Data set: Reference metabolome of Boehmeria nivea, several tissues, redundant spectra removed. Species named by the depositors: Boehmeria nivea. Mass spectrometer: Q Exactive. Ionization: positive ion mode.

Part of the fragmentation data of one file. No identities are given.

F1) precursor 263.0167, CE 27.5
# >30%
161.0297	143.0191	101.0089	203.0402	119.0192	173.0299
# 5-30%
191.0400	98.9760	131.0191	263.0205	155.0190	221.0510	133.0347	157.0346

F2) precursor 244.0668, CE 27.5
# >30%
220.0212	119.0192	178.0104	101.0088	179.0401	161.0296
# 5-30%
221.0170	120.0201	137.0297	202.0102	98.9759	142.0351	177.0095	160.0000

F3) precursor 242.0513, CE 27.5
# >30%
119.0192	133.0347	219.0352	101.0089	201.0245	175.0454
# 5-30%
115.0243	151.0453	98.9758	137.0294	82.9986	56.9657	193.0557	131.0189

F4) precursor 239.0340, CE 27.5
# >30%
70.9813	193.0021	174.9915	56.9657	88.9916
# 5-30%
97.9919	156.9809	211.0123	130.0181	216.0183	124.9549	142.9655	107.0021
# <5%
112.0075

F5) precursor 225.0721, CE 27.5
# >30%
119.0193	142.0351	101.0089	161.0297	179.0401
# 5-30%
219.0198	177.0096	137.0296	124.0245	160.0457	82.9985	202.0568	184.0454
# <5%
71.0618

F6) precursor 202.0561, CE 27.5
# >30%
119.0192	101.0088	142.0350	179.0401	161.0296
# 5-30%
137.0295	160.0453	124.0247	98.9757	82.9983	100.9718
# <5%
100.9799	116.9862	118.9820

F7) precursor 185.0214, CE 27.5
# >30%
120.0201	102.9687	102.0095	119.0192	120.9790
# 5-30%
143.0364	101.0088	138.0306	180.0412	56.9656	162.0309	138.9893	121.0166	98.9758

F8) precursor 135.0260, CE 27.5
# >30%
91.0052	82.0000
# 5-30%
100.0104	98.0130	121.0154	112.0102	56.9657	112.9551
# <5%
130.9653	89.0079	86.9760	72.9947	79.0548	107.0182

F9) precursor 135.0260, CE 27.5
# >30%
91.0052	82.0000
# 5-30%
100.0104	98.0130	121.0154	112.0102	56.9657	112.9551
# <5%
130.9653	89.0079	86.9760	72.9947	79.0548	107.0182
